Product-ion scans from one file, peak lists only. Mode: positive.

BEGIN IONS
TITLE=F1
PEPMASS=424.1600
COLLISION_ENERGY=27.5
141.0697 100
142.0730 4
115.0543 3
85.0289 2
END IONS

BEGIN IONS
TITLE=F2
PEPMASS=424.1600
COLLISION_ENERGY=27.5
141.0697 100
142.0730 4
115.0543 3
85.0289 2
END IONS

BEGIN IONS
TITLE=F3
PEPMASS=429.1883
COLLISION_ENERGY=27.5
429.1893 100
69.9159 7
69.9122 7
153.0181 5
154.0492 5
127.0389 5
285.1375 5
105.0705 5
309.1368 4
267.1268 4
END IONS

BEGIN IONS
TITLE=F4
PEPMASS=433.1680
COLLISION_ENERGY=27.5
433.1677 100
69.0972 3
153.0184 2
151.0389 1
137.0234 1
205.0480 1
86.0972 1
137.0596 1
121.0287 1
163.0760 1
END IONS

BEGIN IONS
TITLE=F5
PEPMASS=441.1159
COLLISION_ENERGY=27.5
327.0740 100
98.9756 97
423.1413 61
237.0287 53
70.0659 51
413.0383 44
219.0176 41
395.0274 41
423.3316 41
100.1124 38
END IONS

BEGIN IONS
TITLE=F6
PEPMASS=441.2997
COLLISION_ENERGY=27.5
173.1323 100
329.2106 74
441.3057 52
311.2000 43
131.0855 39
111.0807 36
83.0861 34
145.1011 33
301.1793 23
95.0859 23
END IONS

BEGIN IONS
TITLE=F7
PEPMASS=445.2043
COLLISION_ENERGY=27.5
445.2041 100
81.0705 2
427.2832 2
91.0579 2
359.0275 1
67.0550 1
93.0704 1
109.1015 1
137.0599 1
167.0557 1
END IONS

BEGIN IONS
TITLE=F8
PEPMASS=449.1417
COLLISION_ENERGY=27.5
449.1427 100
287.0550 22
224.9662 5
329.1019 4
228.9875 3
254.9774 3
287.0881 3
242.9770 3
189.0545 2
216.9874 2
END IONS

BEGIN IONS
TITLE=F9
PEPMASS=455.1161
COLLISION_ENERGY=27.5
455.1158 100
112.8960 47
114.8928 2
172.9086 2
274.9384 1
232.9290 1
END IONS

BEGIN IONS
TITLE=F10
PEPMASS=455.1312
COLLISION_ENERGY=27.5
455.1299 100
98.9758 8
323.0787 8
237.0283 7
341.0896 6
219.0180 4
179.0386 2
221.0482 2
56.9656 2
110.9758 2
END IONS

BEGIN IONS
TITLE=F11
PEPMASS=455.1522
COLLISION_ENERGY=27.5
455.1519 100
185.0423 2
113.0212 2
218.0547 2
95.0106 1
70.0660 1
153.0181 1
293.0981 1
83.0108 1
96.0185 1
END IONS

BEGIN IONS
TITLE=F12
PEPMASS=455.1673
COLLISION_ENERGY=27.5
455.1673 100
216.0756 49
217.0823 5
201.0521 5
193.0854 2
271.0930 2
105.8547 2
431.0592 2
121.1022 2
261.0714 2
END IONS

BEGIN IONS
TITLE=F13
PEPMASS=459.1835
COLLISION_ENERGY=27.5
459.1836 100
287.0371 70
289.0531 24
208.0287 14
182.0495 11
415.1934 9
153.0180 9
243.0479 7
327.0868 5
144.0478 4
END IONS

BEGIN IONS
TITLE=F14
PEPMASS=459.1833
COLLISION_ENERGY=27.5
459.1827 100
287.0370 63
289.0525 21
153.0182 16
139.0388 12
208.0281 12
415.1921 10
182.0494 9
243.0487 5
195.1354 5
END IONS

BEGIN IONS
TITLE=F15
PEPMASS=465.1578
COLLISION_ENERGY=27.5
465.1571 100
277.0344 2
303.0126 2
259.0233 1
303.0475 1
303.1320 1
85.0291 1
END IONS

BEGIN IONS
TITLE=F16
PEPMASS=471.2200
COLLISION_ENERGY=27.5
471.2200 100
301.1789 1
453.3004 1
355.2275 1
81.0705 1
309.1690 1
END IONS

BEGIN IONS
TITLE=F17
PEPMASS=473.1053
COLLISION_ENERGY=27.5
473.0992 100
98.9752 8
293.0522 7
187.0560 5
110.9752 4
161.0763 4
56.9655 3
189.0057 3
205.0658 3
220.0647 3
END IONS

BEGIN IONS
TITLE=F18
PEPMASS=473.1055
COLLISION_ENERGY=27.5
473.1031 100
321.0847 11
129.0224 7
177.0438 7
69.9298 7
98.9759 6
237.0287 5
147.0324 4
339.0934 4
69.9331 4
END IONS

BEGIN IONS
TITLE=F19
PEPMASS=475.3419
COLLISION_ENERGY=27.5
95.0860 100
137.1324 82
457.3307 73
81.0705 61
475.3362 61
439.3207 53
109.1015 46
93.0704 45
107.0858 41
55.0551 41
END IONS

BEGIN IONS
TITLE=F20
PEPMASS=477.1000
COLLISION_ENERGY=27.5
477.0997 100
162.0291 2
175.1191 2
70.0657 2
337.0534 1
458.0426 1
365.0900 1
99.9591 1
105.8679 1
218.1889 1
END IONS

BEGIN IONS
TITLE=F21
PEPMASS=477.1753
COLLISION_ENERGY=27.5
276.0751 100
477.1750 67
164.0228 56
146.0123 40
218.0698 27
258.0645 22
459.1646 19
228.0540 19
128.0019 14
182.0334 14
END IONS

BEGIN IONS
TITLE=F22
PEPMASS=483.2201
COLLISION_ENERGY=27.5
483.2197 100
321.1667 2
107.0861 1
55.0550 1
81.0705 1
97.0653 1
69.0706 1
93.0707 1
95.0862 1
97.1017 1
END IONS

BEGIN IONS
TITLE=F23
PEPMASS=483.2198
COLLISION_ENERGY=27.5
483.2197 100
321.1672 1
259.0785 1
153.0177 1
203.0530 1
END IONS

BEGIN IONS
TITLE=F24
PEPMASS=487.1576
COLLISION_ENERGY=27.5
487.1571 100
156.1023 2
137.0596 1
138.0914 1
70.0656 1
81.0343 1
153.0190 1
325.1279 1
388.1862 1
86.0971 1
END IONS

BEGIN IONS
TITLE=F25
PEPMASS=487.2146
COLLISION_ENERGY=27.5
487.2147 100
333.0787 36
335.0942 14
427.0895 7
226.9866 6
445.1009 2
208.9760 2
268.9973 2
56.9656 1
98.9758 1
END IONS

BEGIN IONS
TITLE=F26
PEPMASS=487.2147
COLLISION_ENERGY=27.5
487.2147 100
93.0703 1
121.1014 1
149.0959 1
153.0185 1
335.0944 1
79.0548 1
END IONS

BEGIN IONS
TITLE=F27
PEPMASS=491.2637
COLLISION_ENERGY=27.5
163.1117 100
93.0704 92
79.0549 83
491.2599 83
81.0705 67
55.0551 57
91.0547 57
145.1011 53
67.0550 52
107.0858 44
END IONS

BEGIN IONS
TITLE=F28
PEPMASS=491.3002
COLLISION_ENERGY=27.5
165.0910 100
491.3049 59
79.0548 41
459.2737 40
67.0549 39
93.0704 35
107.0494 32
81.0705 32
121.0650 26
91.0547 25
END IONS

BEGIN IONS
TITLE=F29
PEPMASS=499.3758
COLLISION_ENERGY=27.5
499.3752 100
195.0026 2
164.9305 1
439.1735 1
104.9923 1
62.9825 1
457.1866 1
END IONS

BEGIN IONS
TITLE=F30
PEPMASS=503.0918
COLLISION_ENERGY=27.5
98.9757 100
158.9964 62
177.0068 56
279.0384 50
116.9861 43
189.0068 36
323.0281 34
110.9756 26
170.9962 24
219.0173 24
END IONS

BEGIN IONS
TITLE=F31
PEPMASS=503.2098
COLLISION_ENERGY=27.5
503.2094 100
137.0597 1
153.0177 1
119.0854 1
END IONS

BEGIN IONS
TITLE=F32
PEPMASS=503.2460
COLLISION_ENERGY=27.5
503.2452 100
137.0598 2
471.2202 1
81.0704 1
341.1931 1
182.1544 1
100.1122 1
245.0116 1
456.5228 1
91.0583 1
END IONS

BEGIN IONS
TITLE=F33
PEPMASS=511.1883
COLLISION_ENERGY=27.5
315.1146 100
298.0876 48
297.1044 38
187.0563 37
161.0773 23
143.0666 22
205.0667 22
141.0509 17
245.0615 17
244.0783 15
END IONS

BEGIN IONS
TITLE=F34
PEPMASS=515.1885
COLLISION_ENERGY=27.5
515.1906 100
81.0342 2
137.0598 2
193.1225 2
153.0179 2
91.0550 1
177.0541 1
70.0659 1
267.1606 1
268.1644 1
END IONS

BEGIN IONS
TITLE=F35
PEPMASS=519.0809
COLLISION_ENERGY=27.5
253.0382 100
255.0175 77
56.9656 75
207.0327 71
225.0432 61
271.0489 46
211.0275 45
235.0277 41
193.0171 40
98.9759 33
END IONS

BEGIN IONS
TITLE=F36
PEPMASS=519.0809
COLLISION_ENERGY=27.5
253.0383 100
255.0175 73
207.0327 60
56.9656 59
225.0432 51
271.0489 38
193.0172 36
211.0276 36
98.9758 32
235.0275 31
END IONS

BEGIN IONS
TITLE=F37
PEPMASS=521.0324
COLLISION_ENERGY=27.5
521.0297 100
394.9938 44
301.0679 31
470.2386 27
426.3055 24
89.1205 22
END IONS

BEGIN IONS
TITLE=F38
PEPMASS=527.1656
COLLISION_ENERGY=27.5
142.0174 100
203.0336 78
301.0703 68
160.0280 42
221.0432 41
429.1289 33
411.1180 30
56.9655 25
124.0070 22
331.0919 20
END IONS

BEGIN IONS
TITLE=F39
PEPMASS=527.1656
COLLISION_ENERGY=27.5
142.0174 100
203.0336 86
301.0703 71
160.0280 62
221.0434 57
429.1288 42
411.1181 36
527.1660 30
331.0914 25
56.9655 24
END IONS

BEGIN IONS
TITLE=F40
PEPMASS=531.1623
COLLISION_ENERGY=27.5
531.1630 100
93.0703 16
417.1243 14
105.0702 12
121.1021 12
119.0857 11
91.0546 10
435.1331 10
137.0600 9
107.0857 8
END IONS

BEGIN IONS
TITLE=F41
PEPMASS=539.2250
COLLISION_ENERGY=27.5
539.2247 100
70.0686 1
70.0652 1
287.1254 1
301.0590 1
100.1122 1
167.0554 1
302.0616 1
END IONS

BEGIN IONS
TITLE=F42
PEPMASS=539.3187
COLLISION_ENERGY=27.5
539.3185 100
69.3733 1
END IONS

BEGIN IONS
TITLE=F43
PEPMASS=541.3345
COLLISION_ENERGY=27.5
541.3334 100
311.2941 2
256.2632 1
57.0706 1
88.0763 1
70.0658 1
67.0549 1
201.1624 1
203.0531 1
343.9627 1
END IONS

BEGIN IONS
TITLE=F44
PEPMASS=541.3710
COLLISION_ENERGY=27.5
541.3704 100
256.2646 2
311.2945 2
88.0764 2
57.0707 2
71.0863 1
79.0548 1
81.0703 1
312.2964 1
70.0658 1
END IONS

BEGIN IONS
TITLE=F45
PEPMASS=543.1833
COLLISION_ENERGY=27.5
543.1830 100
185.0421 1
309.0948 1
END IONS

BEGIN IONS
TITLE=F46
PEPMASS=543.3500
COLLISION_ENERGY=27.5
543.3497 100
67.0549 1
93.0702 1
81.0704 1
83.0502 1
258.2708 1
279.9647 1
505.7633 1
END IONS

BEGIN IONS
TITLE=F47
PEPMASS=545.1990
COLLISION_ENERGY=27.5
545.1985 100
69.3921 1
203.0526 1
98.2293 1
365.1364 1
END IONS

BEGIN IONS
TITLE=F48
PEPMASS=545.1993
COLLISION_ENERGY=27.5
545.1989 100
395.1459 1
END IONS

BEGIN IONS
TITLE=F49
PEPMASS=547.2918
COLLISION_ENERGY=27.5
408.1914 100
547.2911 88
364.2024 11
382.2119 10
349.1788 9
380.1968 6
409.1942 5
393.1673 4
336.2061 3
392.1634 3
END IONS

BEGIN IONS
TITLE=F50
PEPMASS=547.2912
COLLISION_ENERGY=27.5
408.1911 100
547.2904 87
487.1835 14
98.9757 11
382.2119 10
349.1792 10
364.2022 9
380.1966 8
291.0384 7
409.1931 7
END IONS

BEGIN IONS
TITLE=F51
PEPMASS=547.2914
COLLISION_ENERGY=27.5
408.1915 100
547.2914 89
364.2014 11
349.1787 10
382.2127 9
380.1957 7
350.1490 5
409.1943 5
393.1677 4
348.1700 3
END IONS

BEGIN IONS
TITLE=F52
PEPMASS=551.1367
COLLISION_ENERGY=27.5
551.1365 100
153.0186 1
303.0509 1
END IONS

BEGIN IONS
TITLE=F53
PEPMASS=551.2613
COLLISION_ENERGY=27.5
551.2685 100
251.1251 3
307.1515 2
493.2765 2
285.1019 2
133.1011 2
533.2759 2
81.0705 1
91.0548 1
153.9386 1
END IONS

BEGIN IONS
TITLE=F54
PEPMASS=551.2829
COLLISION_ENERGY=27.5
551.2819 100
389.2306 2
184.0734 1
533.2695 1
81.0340 1
185.0423 1
93.0705 1
267.0913 1
331.0980 1
END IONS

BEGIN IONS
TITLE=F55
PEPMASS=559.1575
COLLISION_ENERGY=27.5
559.1514 100
527.1572 17
153.0179 14
419.1311 13
111.0440 13
310.7318 12
105.0711 11
67.9267 11
239.8790 11
109.0292 10
END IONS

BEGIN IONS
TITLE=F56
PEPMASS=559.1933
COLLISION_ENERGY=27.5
559.1931 100
529.1839 3
477.0111 1
541.1841 1
END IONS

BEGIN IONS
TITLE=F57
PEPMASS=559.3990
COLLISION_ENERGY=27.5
67.0550 100
541.3885 95
81.0705 93
93.0703 78
95.0860 74
79.0549 72
131.0855 69
559.3953 62
91.0547 57
105.0701 50
END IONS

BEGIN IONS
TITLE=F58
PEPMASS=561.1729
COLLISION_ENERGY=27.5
561.1700 100
387.1117 12
372.0877 8
405.1220 6
417.1220 6
390.0971 5
435.1339 3
531.1557 3
69.9793 3
399.1130 3
END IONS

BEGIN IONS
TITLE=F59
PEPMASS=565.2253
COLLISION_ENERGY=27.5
565.2248 100
153.0180 2
93.0704 1
167.0705 1
85.0290 1
97.0289 1
END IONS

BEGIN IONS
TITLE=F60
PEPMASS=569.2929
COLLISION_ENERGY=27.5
569.2917 100
457.2048 3
471.2198 2
137.0600 1
479.2588 1
167.0706 1
74.8758 1
120.0776 1
121.9983 1
283.1521 1
END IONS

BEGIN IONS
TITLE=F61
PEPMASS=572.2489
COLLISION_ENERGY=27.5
345.1328 100
137.0596 48
131.0493 36
313.1068 35
161.0590 31
151.0755 25
281.0795 22
167.0704 20
103.0547 19
512.4108 18
END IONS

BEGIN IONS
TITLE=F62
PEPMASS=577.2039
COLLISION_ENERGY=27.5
577.2037 100
380.1212 2
159.0420 1
529.1859 1
END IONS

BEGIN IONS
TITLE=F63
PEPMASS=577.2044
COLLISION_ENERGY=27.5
577.2039 100
122.0966 21
204.0756 4
549.2711 3
107.0734 3
400.1855 2
428.1804 2
123.0998 1
147.0440 1
216.0391 1
END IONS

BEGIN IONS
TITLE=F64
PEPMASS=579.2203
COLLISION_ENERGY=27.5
579.2196 100
159.0417 2
382.1408 1
331.0810 1
167.0704 1
END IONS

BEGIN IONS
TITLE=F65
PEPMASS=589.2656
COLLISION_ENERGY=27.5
452.1811 100
406.1757 83
589.2637 47
378.1810 16
362.1122 7
319.1675 6
453.1851 5
426.2010 5
322.1186 5
407.1783 5
END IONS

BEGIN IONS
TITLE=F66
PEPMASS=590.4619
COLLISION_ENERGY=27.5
89.0602 100
133.0858 60
177.0552 49
71.0865 39
171.9924 37
478.3088 36
60.9581 35
176.8288 34
219.9831 33
220.0063 33
END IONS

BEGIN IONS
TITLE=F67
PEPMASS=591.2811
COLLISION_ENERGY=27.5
591.2845 100
406.1758 71
452.1813 51
378.1812 17
380.1961 11
362.1870 7
122.0966 7
362.1135 5
285.1234 4
319.1673 4
END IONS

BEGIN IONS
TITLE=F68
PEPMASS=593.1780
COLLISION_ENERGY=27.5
593.1779 100
431.3129 9
137.0589 6
81.0700 6
346.3145 5
61.9138 5
142.0215 5
362.2504 5
END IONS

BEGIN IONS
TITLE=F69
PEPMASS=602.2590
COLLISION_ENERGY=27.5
153.0543 100
357.1328 63
297.1104 44
325.1075 41
125.0598 40
111.0442 39
105.0702 39
137.0598 39
339.1213 38
153.0188 37
END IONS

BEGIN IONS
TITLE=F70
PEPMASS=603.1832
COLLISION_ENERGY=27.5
603.1827 100
406.1017 22
407.1088 1
122.0965 1
293.7473 1
396.8774 1
74.9632 1
161.0155 1
103.0314 1
END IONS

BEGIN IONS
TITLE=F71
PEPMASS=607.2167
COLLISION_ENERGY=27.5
177.0545 100
145.0283 60
117.0337 28
89.0392 10
149.0596 8
311.0912 4
163.0382 4
219.1013 4
137.0597 4
134.0360 2
END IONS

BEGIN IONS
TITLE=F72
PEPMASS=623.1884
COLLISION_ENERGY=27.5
605.2862 100
261.0870 35
122.0963 34
262.0906 31
412.1465 25
577.2876 21
402.1904 19
604.2813 19
204.1021 17
263.0914 17
END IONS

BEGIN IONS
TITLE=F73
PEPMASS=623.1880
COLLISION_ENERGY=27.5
623.1901 100
69.0985 31
591.1808 24
137.0593 12
69.1024 10
64.0497 7
124.1211 7
531.0848 6
93.0703 6
END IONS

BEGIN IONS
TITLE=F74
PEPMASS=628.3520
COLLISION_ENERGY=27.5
587.3257 100
605.3359 91
628.3492 21
533.3132 19
531.2969 19
116.9860 14
545.3134 12
515.3035 11
56.9655 10
98.9754 10
END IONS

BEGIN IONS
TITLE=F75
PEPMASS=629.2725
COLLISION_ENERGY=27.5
629.2725 100
89.0602 2
95.0860 1
81.0705 1
431.7823 1
531.4060 1
213.2469 1
255.8584 1
70.0274 1
90.9251 1
END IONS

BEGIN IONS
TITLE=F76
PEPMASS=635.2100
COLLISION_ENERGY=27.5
635.2087 100
410.1334 36
261.0870 19
411.1403 12
122.0967 10
395.1099 8
482.1908 8
464.1805 8
401.1208 7
605.1982 6
END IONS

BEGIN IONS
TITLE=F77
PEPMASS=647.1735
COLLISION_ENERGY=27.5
647.1680 100
603.1819 31
561.1639 24
387.1119 8
405.1207 4
372.0856 4
390.0956 3
399.1078 2
153.0179 2
137.0592 2
END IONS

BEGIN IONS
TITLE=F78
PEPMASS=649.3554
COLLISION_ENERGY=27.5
479.2612 100
251.1252 8
307.1514 7
67.0550 6
480.2647 6
195.0992 5
109.1015 5
93.0703 3
91.0548 3
105.0702 3
END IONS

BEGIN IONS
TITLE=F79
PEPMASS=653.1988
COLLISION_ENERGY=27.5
653.2012 100
153.0180 24
483.1609 24
137.0596 18
81.0707 16
122.0960 15
277.0811 14
205.0476 14
621.1852 12
437.3059 12
END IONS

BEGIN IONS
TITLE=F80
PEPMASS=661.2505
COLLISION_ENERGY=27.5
661.2410 100
618.2316 53
619.2411 40
457.1502 36
431.1729 34
472.1740 22
444.1759 14
629.2227 14
471.1710 12
443.1710 11
END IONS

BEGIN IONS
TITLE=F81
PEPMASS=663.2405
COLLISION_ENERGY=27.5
663.2361 100
149.0232 5
588.1946 4
621.2377 3
573.1722 3
501.2794 2
193.0501 2
445.2520 2
474.1543 2
150.0262 1
END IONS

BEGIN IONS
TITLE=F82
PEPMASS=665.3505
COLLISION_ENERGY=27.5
665.3495 100
151.0389 5
167.0703 3
417.1546 2
181.0499 1
503.2961 1
153.0181 1
173.0601 1
347.1137 1
329.1019 1
END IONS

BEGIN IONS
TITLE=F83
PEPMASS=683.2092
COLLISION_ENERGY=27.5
683.2044 100
137.0596 44
292.1905 29
513.1689 17
161.0592 16
153.0181 16
230.1549 13
163.0747 13
524.5425 12
72.9608 12
END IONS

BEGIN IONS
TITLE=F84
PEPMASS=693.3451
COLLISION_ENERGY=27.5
693.3451 100
661.2603 2
544.8526 1
385.9000 1
68.9267 1
222.1232 1
END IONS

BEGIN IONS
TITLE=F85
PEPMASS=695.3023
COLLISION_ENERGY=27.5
695.3007 100
67.0547 3
81.0704 3
79.0547 2
119.0856 2
81.0340 2
91.0545 2
93.0703 2
97.0286 2
61.0291 2
END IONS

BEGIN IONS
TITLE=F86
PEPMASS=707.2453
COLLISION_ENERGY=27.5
707.2443 100
131.0488 3
70.0498 2
103.0548 1
159.0418 1
171.0408 1
163.0750 1
349.1069 1
229.0291 1
368.8743 1
END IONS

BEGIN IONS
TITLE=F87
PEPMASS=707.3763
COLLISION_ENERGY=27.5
707.3752 100
87.0447 7
142.1551 2
288.7227 2
61.0924 2
55.0549 2
81.8764 2
END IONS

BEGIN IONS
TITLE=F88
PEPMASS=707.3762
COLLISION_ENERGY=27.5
707.3749 100
87.0444 3
81.0705 2
51.0621 2
166.8704 2
90.0913 1
523.9761 1
END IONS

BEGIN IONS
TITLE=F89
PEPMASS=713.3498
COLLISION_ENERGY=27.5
713.3491 100
177.0541 32
147.0440 20
145.0282 18
117.0336 9
119.0493 5
91.0547 5
108.8873 5
553.3121 4
561.9676 4
END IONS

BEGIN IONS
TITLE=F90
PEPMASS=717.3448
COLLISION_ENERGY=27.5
717.3441 100
321.0504 2
656.1282 1
691.3150 1
79.0548 1
END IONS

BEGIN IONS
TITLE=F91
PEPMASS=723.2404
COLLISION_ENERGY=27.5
723.2400 100
159.0415 1
147.0443 1
380.1240 1
131.0495 1
175.0372 1
185.0571 1
365.0997 1
103.0546 1
119.0494 1
END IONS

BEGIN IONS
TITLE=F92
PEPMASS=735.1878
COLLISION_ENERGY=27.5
153.0181 100
143.0339 6
79.0185 4
109.0286 3
449.0713 3
125.0235 2
261.0396 2
END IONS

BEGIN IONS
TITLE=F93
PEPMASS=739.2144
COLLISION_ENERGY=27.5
739.2139 100
483.2002 3
118.9836 2
283.2654 2
238.2549 2
END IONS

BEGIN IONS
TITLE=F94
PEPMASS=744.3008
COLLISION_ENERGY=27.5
177.0544 100
145.0283 44
117.0337 16
89.0391 6
149.0596 6
178.0583 2
END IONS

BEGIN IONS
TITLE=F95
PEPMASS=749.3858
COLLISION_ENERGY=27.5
749.3863 100
67.0550 2
81.0705 1
184.0734 1
79.0549 1
93.0707 1
133.1015 1
455.1712 1
551.2620 1
105.0702 1
END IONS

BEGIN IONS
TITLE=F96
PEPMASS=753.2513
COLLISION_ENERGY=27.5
753.2504 100
70.0240 2
159.0428 1
380.1239 1
177.0543 1
591.1673 1
171.9419 1
208.0526 1
301.9005 1
61.0606 1
END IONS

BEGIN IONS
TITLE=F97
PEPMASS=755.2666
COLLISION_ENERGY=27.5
755.2665 100
159.0419 2
543.1639 2
363.1192 1
171.0419 1
527.1663 1
558.1879 1
217.1245 1
281.7585 1
370.2883 1
END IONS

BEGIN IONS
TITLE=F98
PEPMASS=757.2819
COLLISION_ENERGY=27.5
325.1041 100
757.2815 83
455.1670 58
294.0855 13
382.1393 5
326.1076 4
364.1268 4
456.1718 3
245.0783 3
146.0329 2
END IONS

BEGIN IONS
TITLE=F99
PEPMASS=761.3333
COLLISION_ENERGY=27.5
657.2888 100
761.3314 20
658.2923 8
67.0549 2
END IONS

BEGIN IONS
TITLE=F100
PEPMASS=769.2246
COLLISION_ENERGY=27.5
769.2240 100
114.1361 2
375.2908 2
278.8322 1
365.7730 1
96.9914 1
252.2254 1
109.0606 1
END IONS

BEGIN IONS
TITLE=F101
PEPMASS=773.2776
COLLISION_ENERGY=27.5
773.2766 100
175.0365 14
399.1417 6
393.1311 5
385.1258 5
205.0477 4
70.0167 2
219.0638 2
380.1219 2
202.0614 1
END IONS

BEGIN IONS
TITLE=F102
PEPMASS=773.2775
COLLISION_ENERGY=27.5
773.2767 100
175.0365 28
393.1281 3
576.1923 2
137.0603 1
407.1457 1
577.2083 1
70.9303 1
167.0716 1
159.0418 1
END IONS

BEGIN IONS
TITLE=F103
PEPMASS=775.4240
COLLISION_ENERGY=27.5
689.3497 100
465.2094 32
775.4183 29
757.4101 10
690.3517 9
93.0686 8
91.0530 8
79.0533 8
67.0535 7
81.0688 7
END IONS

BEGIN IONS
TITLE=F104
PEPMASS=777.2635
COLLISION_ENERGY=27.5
533.1576 100
373.1053 29
355.0945 24
302.0679 19
435.1207 14
777.2644 12
320.0790 12
338.0689 11
356.0766 10
303.0502 10
END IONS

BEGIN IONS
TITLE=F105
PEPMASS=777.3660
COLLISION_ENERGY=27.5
777.3640 100
70.0660 5
151.0392 4
615.3876 4
137.0599 3
191.0706 3
542.4773 3
285.1046 3
510.3412 3
70.0191 2
END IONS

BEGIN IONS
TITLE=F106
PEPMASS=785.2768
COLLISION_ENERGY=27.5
785.2767 100
573.1694 5
588.1974 4
555.1610 2
177.0549 2
543.1612 2
559.1951 2
189.0527 1
587.1940 1
589.2033 1
END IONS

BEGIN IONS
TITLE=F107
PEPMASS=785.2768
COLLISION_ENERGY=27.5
785.2767 100
573.1717 6
177.0545 5
588.1952 4
145.0284 3
555.1592 3
543.1647 2
117.0339 2
587.1902 2
249.0767 1
END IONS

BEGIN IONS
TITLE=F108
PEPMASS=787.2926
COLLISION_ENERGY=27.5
787.2915 100
137.0601 4
575.1888 3
167.0703 3
590.2150 2
485.1817 2
153.0192 2
557.1801 2
307.0980 2
397.1269 2
END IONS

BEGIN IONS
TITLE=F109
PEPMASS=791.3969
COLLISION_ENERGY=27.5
705.3238 100
791.3893 14
706.3278 9
67.0550 5
81.0707 4
93.0704 4
773.3857 3
79.0549 3
91.0550 3
55.0551 2
END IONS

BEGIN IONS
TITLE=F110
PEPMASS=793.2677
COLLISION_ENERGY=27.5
793.2665 100
177.0547 5
172.0496 4
185.0420 4
216.0400 3
243.0842 2
145.0285 2
435.1263 2
113.0212 1
159.0422 1
END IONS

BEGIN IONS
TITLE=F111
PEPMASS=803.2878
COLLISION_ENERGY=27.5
803.2851 100
175.0367 20
399.1404 7
385.1264 5
153.0186 4
425.1566 3
285.1242 3
243.1138 2
188.0451 2
410.1378 2
END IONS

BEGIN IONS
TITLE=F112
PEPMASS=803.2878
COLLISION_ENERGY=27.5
803.2872 100
175.0365 33
205.0469 28
423.1403 9
606.2086 6
393.1327 5
429.1511 3
607.2076 2
218.0562 2
405.1315 2
END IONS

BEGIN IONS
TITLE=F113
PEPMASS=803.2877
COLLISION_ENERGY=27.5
803.2870 100
175.0365 59
423.1413 17
606.2100 4
591.1798 3
437.1563 3
189.0526 2
153.0182 2
607.2092 2
277.0354 2
END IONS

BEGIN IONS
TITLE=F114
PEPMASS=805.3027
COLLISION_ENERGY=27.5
805.3020 100
205.0470 45
175.0364 11
611.2477 11
204.0656 6
172.0386 3
399.1501 3
357.1438 3
395.1458 3
458.1707 2
END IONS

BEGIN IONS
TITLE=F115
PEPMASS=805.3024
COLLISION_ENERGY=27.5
805.3015 100
153.0182 24
205.0470 22
175.0373 11
399.1425 11
385.1271 9
206.0513 5
412.1474 5
425.1590 5
137.0597 4
END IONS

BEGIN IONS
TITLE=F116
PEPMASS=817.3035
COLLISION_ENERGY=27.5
817.3024 100
423.1415 19
413.1574 15
189.0519 10
216.0759 9
215.0675 9
620.2234 8
410.1332 5
409.1256 5
399.1424 5
END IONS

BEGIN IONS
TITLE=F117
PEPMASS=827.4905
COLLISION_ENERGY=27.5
827.4895 100
535.2840 14
315.1941 12
93.0702 10
79.0548 10
533.2698 9
67.0548 9
91.0546 9
243.0837 8
61.0292 7
END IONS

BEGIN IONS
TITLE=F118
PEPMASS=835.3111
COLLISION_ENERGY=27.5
835.3134 100
175.0365 28
205.0472 22
455.1675 12
713.2784 9
189.0521 6
218.0553 4
429.1527 4
425.1599 4
232.0709 3
END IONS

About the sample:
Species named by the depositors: Stachyurus yunnanensis
Mass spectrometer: Q Exactive
Data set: Reference metabolome of Stachyurus yunnanensis, several tissues, redundant spectra removed
